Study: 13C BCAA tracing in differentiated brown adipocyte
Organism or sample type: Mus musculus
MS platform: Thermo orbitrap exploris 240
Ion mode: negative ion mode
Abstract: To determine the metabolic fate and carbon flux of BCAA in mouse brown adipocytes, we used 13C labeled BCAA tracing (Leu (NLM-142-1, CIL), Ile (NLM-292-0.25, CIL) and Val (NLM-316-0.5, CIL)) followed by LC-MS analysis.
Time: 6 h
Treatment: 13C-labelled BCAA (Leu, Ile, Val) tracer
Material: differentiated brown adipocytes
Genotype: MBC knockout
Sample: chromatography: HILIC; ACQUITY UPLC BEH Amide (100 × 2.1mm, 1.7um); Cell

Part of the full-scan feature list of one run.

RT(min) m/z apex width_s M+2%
5.14 321.081 2.2e5 4 -
5.14 444.203 2.1e5 2 -
5.14 319.055 1.7e5 4 -
5.14 435.198 1.7e5 3 -
5.14 282.097 1.5e5 4 -
5.14 281.089 1.5e5 6 -
5.14 475.170 1.2e5 3 -
5.14 535.182 1.2e5 3 -
5.14 281.091 1.1e5 7 -
5.14 306.131 1.0e5 4 -
5.14 533.128 6.4e4 4 -
5.14 388.058 6.3e4 4 -
5.15 276.062 4.9e5 8 28
5.15 203.074 4.1e5 4 -
5.15 203.086 2.5e5 6 -
5.15 220.110 2.4e5 4 -
5.15 376.092 2.1e5 8 -
5.15 316.081 1.8e5 9 -
5.15 544.174 1.6e5 3 -
5.15 281.109 1.4e5 4 -
5.15 298.030 1.3e5 4 -
5.15 202.093 1.3e5 5 -
5.15 517.155 1.2e5 3 -
5.15 363.140 1.1e5 4 -
5.15 541.199 1.1e5 3 -
5.15 202.067 9.6e4 4 -
5.15 700.290 8.2e4 5 -
5.15 538.157 7.6e4 5 -
5.15 281.114 6.3e4 3 -
5.17 428.177 2.3e5 8 -
5.17 382.109 2.1e5 9 -
5.17 242.078 1.1e5 5 -
5.17 194.046 9.0e4 7 -
5.17 385.084 6.2e4 8 -
5.18 272.062 9.1e5 4 -
5.18 75.009 3.3e5 51 -
5.18 247.040 1.0e5 6 -
5.19 245.043 3.6e5 4 -
5.19 209.067 8.1e4 8 -
5.21 166.015 7.0e4 40 -
5.21 316.072 6.6e4 9 -
5.22 445.200 7.5e5 3 -
5.22 459.196 6.3e5 3 -
5.22 88.040 5.8e5 4 -
5.22 385.072 2.3e5 4 -
5.22 146.082 1.9e5 4 -
5.22 444.204 1.8e5 3 -
5.22 244.100 1.5e5 4 -
5.22 301.110 1.5e5 5 -
5.22 544.174 1.2e5 3 -
5.22 182.989 9.9e4 40 -
5.22 358.065 8.9e4 8 -
5.22 398.083 8.9e4 8 -
5.22 557.173 7.5e4 7 -
5.22 480.166 7.1e4 4 -
5.22 429.181 7.0e4 3 -
5.22 292.036 6.7e4 8 -
5.24 322.077 9.3e5 4 -
5.24 182.032 4.5e5 4 -
5.24 219.101 3.2e5 4 -
5.24 203.087 1.9e5 4 -
5.24 179.038 1.8e5 15 -
5.24 372.177 1.7e5 4 -
5.24 364.124 1.3e5 5 -
5.24 201.071 7.9e4 9 -
5.24 201.007 6.8e4 4 -
5.24 202.977 6.3e4 3 -
5.25 222.135 9.0e5 4 -
5.25 160.062 5.8e5 4 -
5.25 294.097 5.7e5 4 -
5.25 123.902 3.5e5 7 -
5.25 299.229 3.1e5 3 -
5.25 278.119 2.4e5 6 -
5.25 235.182 2.1e5 62 -
5.25 295.204 2.1e5 3 -
5.25 232.095 1.8e5 3 -
5.25 371.190 1.6e5 3 -
5.25 228.084 1.4e5 3 -
5.25 234.084 1.3e5 5 -
5.25 125.899 1.2e5 6 -
5.25 134.101 9.1e4 3 -
5.25 300.114 8.9e4 4 -
5.25 355.212 8.2e4 3 -
5.25 176.100 7.2e4 6 -
5.25 112.015 6.7e4 46 -
5.25 453.194 6.4e4 3 -
5.25 274.143 6.3e4 4 -
5.25 153.067 6.1e4 8 -
5.26 216.088 2.7e5 4 -
5.26 376.100 1.7e5 6 -
5.26 221.085 1.4e5 6 -
5.26 318.104 1.1e5 3 -
5.26 360.122 6.5e4 9 -
5.26 194.066 6.4e4 5 -
5.29 92.034 2.4e5 4 -
5.29 192.959 1.2e5 8 -
5.29 256.060 7.1e4 7 -
5.31 283.078 3.1e5 7 -
5.33 307.112 3.5e5 4 -
5.33 335.067 2.8e5 8 -
5.33 351.102 2.0e5 4 -
5.33 124.984 1.7e5 5 -
5.33 354.074 1.6e5 5 -
5.33 357.048 1.1e5 5 -
5.33 238.083 1.0e5 6 -
5.33 330.030 6.9e4 5 -
5.33 184.032 6.5e4 3 -
5.35 185.013 1.5e5 4 -
5.35 203.023 1.0e5 41 -
5.35 259.094 6.2e4 14 -
5.38 230.047 3.9e5 4 -
5.38 233.021 3.5e5 4 -
5.38 306.033 2.5e5 4 -
5.38 150.040 1.4e5 5 -
5.38 290.056 1.3e5 4 -
5.38 388.036 1.2e5 4 -
5.38 319.077 8.0e4 3 -
5.38 206.002 7.8e4 3 -
5.38 285.094 7.2e4 4 -
5.38 335.121 7.0e4 4 -
5.38 246.021 6.1e4 4 -
5.38 188.036 6.1e4 4 -
5.39 227.067 1.7e5 5 -
5.39 296.099 1.5e5 8 -
5.40 182.032 4.2e5 5 -
5.40 146.046 1.8e5 5 -
5.40 202.073 1.8e5 8 -
5.42 355.073 6.2e5 5 4
5.42 396.087 6.1e5 4 -
5.42 92.034 2.3e5 4 -
5.42 431.059 1.9e5 5 -
5.42 418.069 1.4e5 5 -
5.42 667.191 1.4e5 3 -
5.42 437.077 1.2e5 5 -
5.42 371.047 1.1e5 4 -
5.42 369.068 1.0e5 4 -
5.42 171.027 8.5e4 3 -
5.42 513.063 7.7e4 5 -
5.42 453.050 6.2e4 4 -
5.42 689.173 6.2e4 3 -
5.42 211.002 6.2e4 5 -
5.43 88.004 1.7e5 13 -
5.43 278.001 8.1e4 15 -
5.46 219.978 1.4e5 19 -
5.47 201.026 6.9e5 33 -
5.47 102.020 1.3e5 9 -
5.47 381.009 1.0e5 9 -
5.47 137.036 6.1e4 6 -
5.49 174.992 2.0e5 20 -
5.49 143.991 1.3e5 8 -
5.49 374.992 7.6e4 9 -
5.52 373.084 2.9e5 3 -
5.52 351.102 2.8e5 3 -
5.52 121.089 2.4e5 9 -
5.52 235.954 1.5e5 18 -
5.52 229.135 1.4e5 3 -
5.52 449.070 1.0e5 3 -
5.52 194.906 1.0e5 9 -
5.52 436.080 8.0e4 3 -
5.52 455.087 7.8e4 3 -
5.52 389.058 6.5e4 3 -
5.53 299.006 3.0e5 11 -
5.53 161.046 2.3e5 39 -
5.54 124.007 9.0e5 3 -
5.54 208.985 2.6e5 3 -
5.54 223.020 1.4e5 9 -
5.54 283.029 1.1e5 12 -
5.54 211.001 8.6e4 3 -
5.54 315.081 8.4e4 7 -
5.56 363.999 1.7e5 3 -
5.56 181.966 1.2e5 2 -
5.56 179.038 1.2e5 3 -
5.56 321.080 1.0e5 3 -
5.56 224.959 7.1e4 2 -
5.57 113.024 7.4e5 3 -
5.57 369.120 6.3e5 3 -
5.57 181.072 5.3e5 4 -
5.57 281.997 3.3e5 8 -
5.57 476.117 3.1e5 3 -
5.57 217.048 3.0e5 7 -
5.57 346.990 2.4e5 6 -
5.57 418.000 2.2e5 3 -
5.57 244.067 2.2e5 4 -
5.57 543.015 2.0e5 3 -
5.57 531.166 1.7e5 4 -
5.57 368.124 1.5e5 3 -
5.57 221.984 1.4e5 3 -
5.57 353.007 1.3e5 5 -
5.57 297.973 1.1e5 5 -
5.57 396.006 1.1e5 5 -
5.57 331.013 9.8e4 5 -
5.57 493.987 9.0e4 3 -
5.57 219.045 9.0e4 3 -
5.57 266.019 8.9e4 4 -
5.59 521.033 6.7e5 5 -
5.59 306.087 3.5e5 6 -
5.59 411.983 2.8e5 5 -
5.59 646.049 2.8e5 4 -
5.59 523.029 1.3e5 4 -
5.59 416.022 1.0e5 133 -
5.59 641.091 7.9e4 13 -
5.60 874.096 9.4e5 4 -
5.60 125.007 5.2e5 4 -
5.60 120.029 4.0e5 3 -
5.60 751.076 3.0e5 4 -
5.60 876.092 2.8e5 4 -
5.60 146.046 2.3e5 3 -
5.60 278.981 2.2e5 6 -
5.60 137.987 2.0e5 4 -
5.60 286.060 1.7e5 4 -
5.60 896.078 1.7e5 4 -
5.60 250.021 1.5e5 4 -
5.60 293.049 1.5e5 14 -
5.60 203.086 1.1e5 10 -
5.60 179.050 9.5e4 4 -
5.60 324.094 7.5e4 15 -
5.61 79.957 6.2e5 4 -
5.61 122.976 3.3e5 4 -
5.61 771.064 2.1e5 4 -
5.61 125.005 2.1e5 4 -
5.61 191.020 1.4e5 15 -
5.61 179.038 1.2e5 4 -
5.61 305.070 9.3e4 4 -
5.63 286.978 6.2e5 7 -
5.63 116.072 3.1e5 4 -
5.63 147.049 2.7e5 6 -
5.63 364.092 2.2e5 7 -
5.63 396.018 1.7e5 5 -
5.63 74.025 1.6e5 8 -
5.63 492.120 1.2e5 6 -
5.63 202.071 1.1e5 10 -
5.63 165.019 7.9e4 25 -
5.63 377.099 7.8e4 6 -
5.63 185.022 6.3e4 4 -
5.64 206.010 8.3e5 4 -
5.64 148.053 3.1e5 4 -
5.64 199.969 1.2e5 7 -
5.64 181.966 1.1e5 4 -
5.64 215.023 9.1e4 10 -
5.64 218.086 8.0e4 3 -
5.64 288.014 7.3e4 9 -
5.66 497.204 5.3e5 3 -
5.66 296.135 5.1e5 4 -
5.66 315.094 4.4e5 5 -
5.66 442.133 3.9e5 3 -
5.66 399.096 3.3e5 3 -
5.66 278.044 3.0e5 3 -
5.66 323.079 2.9e5 5 -
5.66 338.056 2.8e5 5 -
5.66 217.083 2.6e5 4 -
5.66 405.104 2.5e5 3 -
5.66 261.055 2.4e5 13 -
5.66 300.149 2.4e5 4 -
5.66 179.038 2.0e5 16 -
5.66 215.026 1.8e5 10 -
5.66 153.067 1.8e5 10 -
5.66 409.066 1.8e5 3 -
5.66 125.900 1.7e5 5 -
5.66 265.044 1.6e5 3 -
5.66 421.078 1.5e5 3 -
5.66 123.093 1.4e5 5 -
5.66 203.074 1.4e5 13 -
5.66 163.040 1.3e5 5 -
5.66 263.100 1.1e5 6 -
5.66 361.126 1.1e5 3 -
5.66 211.000 9.7e4 3 -
5.66 116.935 9.5e4 8 -
5.66 126.056 8.8e4 12 -
5.66 147.947 8.4e4 11 -
5.66 171.103 8.2e4 40 -
5.66 541.112 7.5e4 3 -
5.66 129.056 7.5e4 67 -
5.66 219.090 7.0e4 4 -
5.66 323.066 6.5e4 9 -
5.67 105.019 8.7e5 6 -
5.67 196.061 7.1e5 3 -
5.67 203.091 6.5e5 5 -
5.67 117.019 5.9e5 10 -
5.67 279.078 4.1e5 5 -
5.67 316.130 3.8e5 3 -
5.67 344.072 3.0e5 5 -
5.67 285.083 2.4e5 5 -
5.67 188.952 1.9e5 54 -
5.67 420.059 1.9e5 5 -
5.67 463.093 1.8e5 7 -
5.67 376.151 1.6e5 3 -
5.67 458.107 1.4e5 3 -
5.67 352.106 1.4e5 3 -
5.67 119.082 1.3e5 4 -
5.67 382.111 1.3e5 3 -
5.67 122.086 1.3e5 4 -
5.67 179.051 1.2e5 12 -
5.67 238.025 1.1e5 5 -
5.67 219.034 1.1e5 14 -
5.67 437.123 1.1e5 4 -
5.67 284.052 1.1e5 5 -
5.67 219.065 1.0e5 3 -
5.67 300.093 9.4e4 8 -
5.67 126.905 8.5e4 31 -
5.67 426.076 8.2e4 4 -
5.67 427.126 7.1e4 8 -
5.67 293.069 7.0e4 4 -
5.67 190.072 6.2e4 3 -
5.69 76.040 5.8e5 10 -
5.69 72.993 4.5e5 7 -
5.69 119.026 4.0e5 10 -
5.69 376.124 3.2e5 6 -
5.69 193.072 2.0e5 6 -
5.69 215.038 1.9e5 10 -
5.69 171.077 1.6e5 5 -
5.69 211.039 1.3e5 3 -
5.69 210.038 1.3e5 4 -
5.69 375.141 1.1e5 4 -
5.69 215.042 9.3e4 10 -
5.69 383.142 8.0e4 5 -
5.69 361.080 7.3e4 5 -
5.69 366.054 6.8e4 5 -
5.70 131.035 7.9e5 10 -
5.70 75.036 6.5e5 10 -
5.70 73.029 4.4e5 24 -
5.70 202.083 2.8e5 10 -
5.70 483.173 2.7e5 5 -
5.70 259.120 2.1e5 5 -
5.70 202.086 2.1e5 10 -
5.70 303.110 9.6e4 5 -
5.70 491.014 7.2e4 17 -
5.70 145.014 6.7e4 8 -
5.72 181.029 3.7e5 3 -
5.72 333.131 3.4e5 11 -
5.72 373.135 2.1e5 5 -
5.72 214.029 1.4e5 4 -
5.72 311.043 1.0e5 5 -
5.72 393.046 8.3e4 5 -
5.72 343.062 6.3e4 8 -
5.73 155.011 5.8e5 4 -
5.73 469.125 5.5e5 5 15
5.73 102.020 3.1e5 5 -
5.73 371.064 2.1e5 5 -
5.73 196.002 1.7e5 8 -
5.73 246.050 1.3e5 4 -
5.73 260.980 1.3e5 13 -
5.73 321.131 8.1e4 10 -
5.73 300.010 7.4e4 7 -
5.75 282.083 8.5e5 5 -
5.75 171.066 8.3e5 5 -
5.75 155.002 8.2e5 40 -
5.75 85.029 4.4e5 9 -
5.75 95.014 3.0e5 7 -
5.75 269.088 2.8e5 12 -
5.75 202.074 2.4e5 13 -
5.75 222.062 2.4e5 11 -
5.75 179.061 2.3e5 10 -
5.75 177.040 1.6e5 20 -
5.75 205.053 1.6e5 12 -
5.75 180.078 1.5e5 4 -
5.75 279.089 1.3e5 6 -
5.75 193.035 1.2e5 16 -
5.75 115.040 1.2e5 16 -
5.75 370.081 1.1e5 7 -
5.75 277.033 1.1e5 10 -
5.75 268.068 1.1e5 5 -
5.75 202.088 1.0e5 7 -
5.75 99.009 1.0e5 4 -
5.75 299.099 9.6e4 3 -
5.75 328.053 9.4e4 5 -
5.75 243.049 9.2e4 11 -
5.75 403.071 8.4e4 6 -
5.75 419.048 8.2e4 5 -
5.75 202.987 8.0e4 6 -
5.75 321.013 7.5e4 4 -
5.75 401.075 7.1e4 4 -
5.75 242.078 7.0e4 9 -
5.75 261.047 6.9e4 6 -
5.75 328.071 6.9e4 4 -
5.75 316.171 6.5e4 8 -
5.76 301.057 9.4e5 4 -
5.76 72.993 9.0e5 6 -
5.76 546.172 6.0e5 9 -
5.76 321.080 5.3e5 8 -
5.76 181.060 5.1e5 5 -
5.76 225.062 4.7e5 11 20
5.76 245.078 4.2e5 4 -
5.76 481.120 4.1e5 4 -
5.76 261.059 3.3e5 7 -
5.76 271.067 3.1e5 7 -
5.76 179.051 2.9e5 4 -
5.76 125.024 2.6e5 10 -
5.76 179.052 2.4e5 4 -
5.76 337.054 2.4e5 8 -
5.76 290.045 2.2e5 4 -
5.76 83.014 2.1e5 5 -
5.76 470.109 2.0e5 4 -
5.76 238.994 1.8e5 8 -
5.76 321.068 1.8e5 7 -
5.76 337.046 1.7e5 8 -
5.76 298.115 1.6e5 9 -
5.76 153.017 1.5e5 6 -
5.76 258.982 1.3e5 16 -
5.76 184.028 1.3e5 10 -
5.76 320.997 1.2e5 9 -
